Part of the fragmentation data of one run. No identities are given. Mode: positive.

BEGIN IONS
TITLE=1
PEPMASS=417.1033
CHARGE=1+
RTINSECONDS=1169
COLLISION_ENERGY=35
159.151 78
167.029 123
176.027 136
178.229 179
216.016 83
218.255 195
224.236 156
243.014 119
261.992 135
299.915 240
302.868 542
304.072 418
315.067 338
327.119 193
341.074 74
344.243 171
345.026 194
353.139 102
359.103 425
367.085 120
373.131 77
387.411 252
389.101 500
390.343 336
397.982 393
398.855 999
401.334 129
402.831 285
END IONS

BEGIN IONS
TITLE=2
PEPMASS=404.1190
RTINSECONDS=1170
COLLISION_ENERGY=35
201.241 114
202.117 164
216.248 48
221.272 43
222.283 44
230.098 80
248.203 40
277.017 240
283.156 50
290.172 318
291.085 999
305.121 41
310.241 56
318.237 44
319.091 40
320.007 51
330.095 229
331.032 462
345.065 45
347.822 67
349.066 105
359.963 120
361.097 90
362.095 405
376.170 139
376.998 93
386.254 72
387.952 47
END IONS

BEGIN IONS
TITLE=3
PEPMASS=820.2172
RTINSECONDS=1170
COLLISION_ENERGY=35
308.158 123
399.063 165
434.180 68
455.224 82
472.431 60
473.261 84
579.767 89
600.366 61
658.209 57
666.088 84
680.137 315
681.099 435
681.946 109
688.572 86
736.684 134
737.533 634
738.506 239
745.544 166
762.533 58
778.254 216
778.914 222
779.824 128
784.096 98
787.393 999
788.843 296
801.867 225
802.572 130
810.350 118
END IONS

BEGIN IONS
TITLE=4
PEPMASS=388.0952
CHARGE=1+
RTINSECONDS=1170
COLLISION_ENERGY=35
125.108 40
147.126 22
207.074 153
208.208 94
225.221 821
226.185 202
288.244 29
297.297 28
299.359 29
333.255 91
334.115 115
340.118 110
341.162 102
342.172 96
350.162 44
351.224 366
352.083 671
354.178 110
355.040 514
356.914 437
358.098 38
358.859 25
367.396 29
369.151 619
370.145 999
371.347 68
372.841 930
374.793 59
END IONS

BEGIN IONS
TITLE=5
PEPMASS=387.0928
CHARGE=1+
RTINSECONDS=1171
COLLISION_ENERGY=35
123.112 91
145.149 63
177.073 871
189.188 21
207.132 267
225.130 637
269.037 24
333.249 176
339.099 34
339.976 30
341.157 29
349.997 67
351.151 805
352.977 67
354.031 210
355.206 50
356.022 103
369.186 999
370.913 144
372.018 247
378.108 67
END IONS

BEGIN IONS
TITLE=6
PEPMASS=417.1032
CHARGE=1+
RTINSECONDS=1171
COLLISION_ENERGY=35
151.147 53
176.997 205
217.077 76
223.201 43
245.170 93
255.139 356
301.042 51
303.301 67
308.182 51
327.314 67
328.750 447
347.026 128
357.315 128
359.195 186
361.054 220
362.075 81
370.329 219
371.093 136
372.263 51
374.235 53
387.073 100
389.213 152
398.377 999
399.098 505
400.903 240
401.789 251
402.931 91
404.705 93
END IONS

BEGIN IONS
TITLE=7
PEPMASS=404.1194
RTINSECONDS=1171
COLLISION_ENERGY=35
177.147 119
201.183 46
202.096 123
214.988 70
230.173 326
247.294 45
276.204 71
277.101 143
289.298 137
290.165 391
291.132 999
304.021 84
318.057 121
318.978 99
327.133 65
329.944 328
331.053 413
347.891 50
349.019 186
358.140 47
360.214 56
360.967 52
362.249 284
376.030 175
376.949 177
386.238 133
387.328 122
389.082 110
END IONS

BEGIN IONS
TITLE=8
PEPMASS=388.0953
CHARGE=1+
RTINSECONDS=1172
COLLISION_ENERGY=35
149.103 44
151.188 26
155.072 33
207.157 135
208.152 54
225.182 464
226.094 302
292.149 27
299.202 30
333.113 41
334.131 59
339.795 39
341.026 104
342.327 28
351.152 149
352.118 625
354.977 698
356.994 384
368.736 36
369.688 999
371.226 65
372.061 106
372.947 790
374.778 27
END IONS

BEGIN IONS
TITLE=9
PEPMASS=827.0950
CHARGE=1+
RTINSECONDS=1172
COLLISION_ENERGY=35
402.917 44
405.046 268
409.179 64
421.045 51
423.006 253
425.160 193
440.318 105
441.055 313
443.004 58
578.660 67
585.056 53
596.285 86
596.906 379
598.072 55
598.964 142
603.107 103
614.252 74
614.904 469
616.765 651
632.878 195
634.825 323
695.942 52
753.121 67
772.708 316
790.293 329
790.929 959
808.184 216
808.895 999
END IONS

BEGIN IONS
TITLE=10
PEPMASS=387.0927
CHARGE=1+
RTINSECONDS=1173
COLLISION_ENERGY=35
123.104 45
145.033 36
153.027 22
154.999 136
165.159 35
177.114 271
207.091 286
225.093 875
267.190 27
333.158 94
338.897 115
339.986 91
341.178 62
342.318 39
350.285 59
351.121 808
352.882 46
353.988 456
354.909 31
356.053 270
356.819 22
357.747 23
368.362 176
369.071 999
371.058 109
372.011 597
373.259 24
END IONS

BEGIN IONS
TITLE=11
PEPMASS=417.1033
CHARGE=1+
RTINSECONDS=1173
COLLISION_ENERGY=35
169.974 86
176.845 220
178.196 85
195.012 149
206.995 355
217.163 168
224.160 83
255.252 326
276.075 95
301.218 93
311.090 209
316.877 112
320.947 77
329.035 393
335.279 104
341.262 61
359.273 999
364.083 109
376.241 92
379.234 185
386.062 205
387.260 249
393.948 369
398.052 439
398.912 623
400.935 371
401.990 227
403.002 100
END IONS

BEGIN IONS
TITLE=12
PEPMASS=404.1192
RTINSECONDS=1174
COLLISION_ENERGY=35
144.943 45
177.031 171
202.155 164
229.047 40
230.019 114
242.789 40
276.953 92
280.234 55
286.094 38
290.044 445
291.104 999
304.883 53
318.166 86
319.297 175
330.006 484
331.104 390
347.709 60
348.867 81
361.148 38
362.060 545
368.816 35
372.089 42
376.048 317
376.914 220
386.192 168
387.001 40
387.846 77
390.174 67
END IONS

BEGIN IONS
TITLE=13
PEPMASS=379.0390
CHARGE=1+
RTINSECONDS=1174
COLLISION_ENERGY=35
309.924 307
310.939 999
END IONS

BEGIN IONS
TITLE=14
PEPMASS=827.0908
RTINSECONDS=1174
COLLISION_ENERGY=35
405.072 259
422.426 55
423.048 214
425.128 181
439.201 44
440.006 63
441.015 496
459.160 47
578.799 46
595.931 43
596.768 344
598.167 82
599.031 178
613.883 52
614.838 491
615.911 88
616.915 417
632.774 270
634.017 56
634.874 250
665.075 42
752.656 64
772.746 264
790.111 289
790.872 999
794.544 42
808.108 237
808.874 923
END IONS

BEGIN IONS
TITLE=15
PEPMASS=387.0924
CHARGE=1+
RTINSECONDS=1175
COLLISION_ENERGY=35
123.077 26
144.983 30
146.967 28
154.978 240
165.152 27
177.029 85
207.177 238
225.150 999
333.209 37
339.316 73
340.066 65
341.095 44
350.995 592
352.918 46
354.000 494
355.062 39
355.955 347
356.789 31
368.890 693
370.850 125
371.944 821
373.136 36
END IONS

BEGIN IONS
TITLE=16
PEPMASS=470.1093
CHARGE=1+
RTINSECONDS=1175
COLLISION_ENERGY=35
179.036 24
217.107 30
219.138 273
251.055 101
340.939 179
348.128 988
380.075 999
394.943 22
END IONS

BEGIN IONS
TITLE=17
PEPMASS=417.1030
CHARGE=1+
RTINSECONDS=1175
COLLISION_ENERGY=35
237.227 126
254.154 157
255.044 188
260.825 185
273.811 144
281.230 237
301.232 324
303.208 143
327.058 246
329.065 162
341.104 364
343.061 364
345.690 225
347.006 169
357.930 212
359.223 350
371.042 559
373.068 782
373.756 252
382.157 180
388.100 198
392.836 209
398.453 477
399.251 647
401.218 411
402.155 880
402.993 545
408.285 999
END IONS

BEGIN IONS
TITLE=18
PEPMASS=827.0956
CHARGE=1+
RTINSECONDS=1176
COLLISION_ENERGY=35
404.911 228
410.417 44
420.860 29
422.941 382
425.171 76
439.286 50
440.309 93
441.072 389
442.947 53
578.929 78
581.019 35
596.725 283
598.864 197
613.923 87
614.912 395
616.345 145
616.978 375
631.801 32
632.969 182
634.682 280
695.837 31
754.850 86
772.180 146
772.888 233
790.131 230
790.899 957
808.092 164
808.884 999
END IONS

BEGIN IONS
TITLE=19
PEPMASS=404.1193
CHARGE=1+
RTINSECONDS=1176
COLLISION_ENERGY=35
177.168 293
201.071 135
202.216 170
225.224 58
229.113 72
230.262 124
247.105 35
248.974 82
258.929 41
275.938 45
277.115 100
290.014 317
290.920 999
304.183 53
305.000 67
318.168 44
319.090 149
330.001 492
331.072 354
347.745 80
349.103 57
360.175 116
360.921 66
362.096 314
362.969 39
375.895 462
376.941 286
386.322 49
END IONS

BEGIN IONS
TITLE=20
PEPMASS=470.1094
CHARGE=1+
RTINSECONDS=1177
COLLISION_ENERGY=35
179.030 24
217.147 42
219.165 256
251.016 78
340.960 190
348.105 999
380.021 946
END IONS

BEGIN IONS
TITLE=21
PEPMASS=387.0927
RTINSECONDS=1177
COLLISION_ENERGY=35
145.144 22
155.124 193
165.077 34
177.080 90
179.078 38
207.175 280
225.192 942
255.185 22
296.920 23
327.068 23
337.815 22
339.002 94
339.918 121
341.207 53
350.003 55
350.902 678
354.025 703
355.072 45
356.009 357
356.845 29
357.677 29
368.834 987
371.090 174
371.900 999
373.211 40
END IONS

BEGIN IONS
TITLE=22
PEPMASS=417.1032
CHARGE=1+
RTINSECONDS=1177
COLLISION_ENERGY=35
147.103 160
148.883 216
177.105 88
219.182 147
221.133 311
255.276 199
257.239 173
259.070 100
276.121 280
285.980 248
292.241 121
328.297 109
329.206 639
341.660 112
342.848 158
347.003 486
358.235 144
359.087 290
360.972 208
370.812 661
373.063 555
386.129 414
387.082 406
388.081 138
388.849 205
398.372 935
399.261 999
401.671 142
END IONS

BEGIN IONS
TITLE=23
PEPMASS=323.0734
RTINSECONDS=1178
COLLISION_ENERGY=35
105.053 58
152.011 485
176.798 31
194.015 999
249.123 41
305.171 32
306.144 92
END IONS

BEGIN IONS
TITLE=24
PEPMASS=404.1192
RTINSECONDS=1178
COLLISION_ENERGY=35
145.080 52
177.117 504
201.100 241
202.163 68
225.048 182
229.948 132
233.039 65
245.894 52
249.233 80
275.070 58
275.933 90
276.973 75
288.820 67
290.164 658
291.088 999
304.093 106
319.003 134
319.687 89
320.997 60
329.958 442
331.219 396
347.289 65
362.059 61
375.936 603
376.949 342
385.244 137
386.187 131
388.021 95
END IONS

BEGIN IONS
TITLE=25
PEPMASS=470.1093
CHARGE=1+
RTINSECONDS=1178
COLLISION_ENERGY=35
179.178 25
217.174 33
219.114 290
251.064 89
340.895 211
348.092 999
380.042 952
END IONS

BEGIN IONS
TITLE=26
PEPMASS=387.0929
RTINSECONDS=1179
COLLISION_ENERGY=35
155.109 177
164.956 23
177.061 172
195.111 30
202.922 20
207.207 145
225.068 634
263.104 22
333.286 22
339.201 105
339.994 166
342.174 28
350.214 49
350.969 826
353.906 999
355.824 593
356.842 26
368.333 176
369.054 696
370.335 23
371.233 222
371.936 973
372.989 46
373.805 65
END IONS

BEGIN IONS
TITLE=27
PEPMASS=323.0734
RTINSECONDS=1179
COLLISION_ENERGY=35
105.023 63
151.984 464
176.789 24
194.029 999
249.173 60
260.078 20
305.193 24
306.129 90
END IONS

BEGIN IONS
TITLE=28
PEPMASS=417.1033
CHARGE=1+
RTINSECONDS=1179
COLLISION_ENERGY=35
151.178 135
177.021 146
207.008 83
208.185 114
221.268 98
236.987 250
253.245 100
303.333 204
325.147 76
328.354 235
329.165 316
339.827 120
341.264 313
353.032 87
355.181 181
359.438 75
360.731 129
371.346 114
384.164 160
385.031 380
389.079 288
397.003 108
397.845 299
399.014 999
401.118 250
402.074 184
402.964 135
409.149 200
END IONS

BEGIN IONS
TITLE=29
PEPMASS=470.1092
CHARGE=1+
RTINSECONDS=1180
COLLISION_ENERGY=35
202.096 31
217.176 29
219.119 282
251.061 103
340.845 200
348.099 999
380.062 997
END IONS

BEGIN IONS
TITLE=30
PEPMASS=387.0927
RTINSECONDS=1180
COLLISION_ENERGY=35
155.164 40
177.117 45
195.044 31
207.091 45
225.150 280
290.973 31
339.125 127
340.093 100
341.205 29
350.357 60
351.102 675
352.946 82
353.987 703
355.765 462
368.283 127
368.937 587
371.041 160
371.928 999
373.459 57
END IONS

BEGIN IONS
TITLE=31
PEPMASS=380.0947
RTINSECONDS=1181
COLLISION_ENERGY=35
177.154 21
188.066 53
234.069 28
251.056 999
305.034 78
311.965 336
END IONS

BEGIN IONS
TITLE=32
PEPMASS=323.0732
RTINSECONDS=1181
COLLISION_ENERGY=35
105.076 54
151.980 460
176.786 28
194.026 999
249.010 37
305.084 28
306.076 82
END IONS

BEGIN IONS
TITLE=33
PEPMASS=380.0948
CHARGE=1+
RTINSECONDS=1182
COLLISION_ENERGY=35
177.172 25
188.116 54
233.864 28
251.036 999
305.000 83
312.059 136
END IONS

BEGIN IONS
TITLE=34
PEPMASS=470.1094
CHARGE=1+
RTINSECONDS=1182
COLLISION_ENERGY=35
179.066 20
202.089 21
217.136 23
219.142 325
251.210 85
340.862 224
348.116 999
380.068 987
395.167 22
411.966 23
END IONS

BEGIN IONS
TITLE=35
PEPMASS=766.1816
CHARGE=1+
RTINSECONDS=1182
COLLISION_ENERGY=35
290.892 245
295.073 250
303.229 136
346.246 249
362.424 374
420.979 430
439.041 268
440.262 203
441.941 77
451.117 135
473.325 189
499.128 176
536.102 476
556.038 114
571.112 342
579.877 481
601.595 617
604.484 95
635.316 170
662.105 128
674.425 107
676.169 203
684.061 331
715.777 534
730.034 165
740.570 999
748.099 701
749.470 204
END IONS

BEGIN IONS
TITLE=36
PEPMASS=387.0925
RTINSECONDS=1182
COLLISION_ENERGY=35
133.034 39
147.194 57
169.056 29
177.216 185
194.955 35
207.005 65
225.007 72
229.288 21
232.734 36
255.319 24
316.111 58
331.046 26
339.053 159
340.075 119
341.265 67
342.891 133
344.977 34
350.980 647
352.894 37
354.039 644
356.129 238
357.203 31
359.276 41
366.793 24
368.889 906
370.833 64
372.007 999
373.857 44
END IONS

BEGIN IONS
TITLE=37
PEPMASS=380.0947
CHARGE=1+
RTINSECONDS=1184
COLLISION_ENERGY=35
177.213 32
188.106 60
251.044 999
305.069 85
311.989 68
END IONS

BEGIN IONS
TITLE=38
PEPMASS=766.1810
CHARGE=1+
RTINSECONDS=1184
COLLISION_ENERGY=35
337.076 144
340.392 201
468.835 137
511.122 72
521.192 116
522.425 112
524.491 61
534.188 343
539.552 61
546.210 154
554.411 245
555.219 61
559.110 311
567.403 93
585.319 89
592.339 104
603.289 76
607.250 153
624.403 164
625.901 115
629.231 256
655.569 112
675.792 205
685.489 61
708.375 123
720.176 140
731.463 123
747.939 999
END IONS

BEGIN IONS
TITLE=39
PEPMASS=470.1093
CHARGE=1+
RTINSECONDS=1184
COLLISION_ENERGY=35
179.112 25
202.100 25
217.122 47
219.129 311
251.071 78
340.986 213
348.106 999
380.037 998
412.096 33
END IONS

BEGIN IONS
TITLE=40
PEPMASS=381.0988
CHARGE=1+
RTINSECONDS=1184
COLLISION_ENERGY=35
177.133 32
188.077 27
189.127 45
233.830 27
235.002 23
251.077 658
252.029 999
305.078 30
306.096 134
313.049 40
363.143 25
END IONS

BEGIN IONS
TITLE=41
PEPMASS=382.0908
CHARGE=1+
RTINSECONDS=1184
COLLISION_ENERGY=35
190.082 53
235.996 22
251.052 113
252.262 215
253.008 999
307.060 82
313.980 51
364.104 28
END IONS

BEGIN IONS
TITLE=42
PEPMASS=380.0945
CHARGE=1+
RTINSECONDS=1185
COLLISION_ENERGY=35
130.105 23
176.998 25
188.164 53
233.996 27
251.080 999
305.084 78
311.972 34
362.115 23
END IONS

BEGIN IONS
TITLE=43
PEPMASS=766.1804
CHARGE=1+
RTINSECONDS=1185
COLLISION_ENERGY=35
232.781 83
260.928 134
339.364 273
359.158 519
378.058 103
380.108 233
410.091 148
417.967 128
440.948 83
443.344 189
554.370 135
556.216 155
562.804 247
566.096 380
574.099 133
581.173 362
582.309 248
586.275 163
591.061 225
603.749 282
610.201 193
652.576 101
692.793 633
697.904 304
706.131 307
711.930 791
748.099 999
749.142 199
END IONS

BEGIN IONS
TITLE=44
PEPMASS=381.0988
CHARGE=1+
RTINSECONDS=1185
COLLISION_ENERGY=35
177.113 20
187.995 41
189.118 39
233.971 23
235.018 26
251.084 544
252.047 999
305.020 21
306.116 118
313.065 29
363.031 29
END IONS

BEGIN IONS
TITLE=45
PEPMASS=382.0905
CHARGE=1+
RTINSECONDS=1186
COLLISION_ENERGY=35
130.140 23
190.070 48
236.011 29
251.071 164
252.091 216
253.037 999
307.123 88
313.852 37
END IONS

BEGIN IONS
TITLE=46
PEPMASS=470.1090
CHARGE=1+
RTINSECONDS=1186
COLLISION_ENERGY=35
179.115 23
217.095 35
219.098 308
251.025 74
340.837 201
348.072 999
380.055 966
END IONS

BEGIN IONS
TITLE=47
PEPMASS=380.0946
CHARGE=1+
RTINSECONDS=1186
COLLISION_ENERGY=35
177.053 24
188.132 51
250.997 999
304.970 89
311.946 32
END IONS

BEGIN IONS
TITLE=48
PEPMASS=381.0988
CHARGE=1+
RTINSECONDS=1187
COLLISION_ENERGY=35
177.015 27
188.159 31
189.156 45
233.888 23
235.007 27
251.103 586
252.042 999
305.138 31
306.096 99
313.065 26
363.112 28
END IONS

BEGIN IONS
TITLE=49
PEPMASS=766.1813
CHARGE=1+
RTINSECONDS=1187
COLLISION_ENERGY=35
253.044 260
259.184 111
283.316 246
297.232 312
313.161 140
358.847 308
402.233 106
439.039 490
454.453 124
473.168 118
502.318 251
528.522 606
544.388 132
549.721 238
612.352 237
637.213 999
644.860 224
653.287 286
658.822 389
684.011 322
685.283 173
691.791 196
696.985 183
711.457 259
715.444 104
730.381 313
735.309 193
748.139 594
END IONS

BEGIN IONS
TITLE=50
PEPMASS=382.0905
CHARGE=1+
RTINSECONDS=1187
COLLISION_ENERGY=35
190.114 45
235.953 27
251.060 153
252.206 201
253.020 999
306.202 31
307.113 84
314.062 45
END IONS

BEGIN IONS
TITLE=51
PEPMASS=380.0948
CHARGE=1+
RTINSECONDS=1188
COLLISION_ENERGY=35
177.113 23
188.054 52
234.106 22
251.104 999
305.076 76
312.034 44
END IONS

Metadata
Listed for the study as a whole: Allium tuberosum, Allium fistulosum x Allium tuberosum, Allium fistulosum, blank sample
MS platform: LTQ-FT (Thermo Fisher Scientific)
This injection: tissue: leaf; cultivar: Nakamidori; organism: Allium fistulosum x Allium tuberosum
Project: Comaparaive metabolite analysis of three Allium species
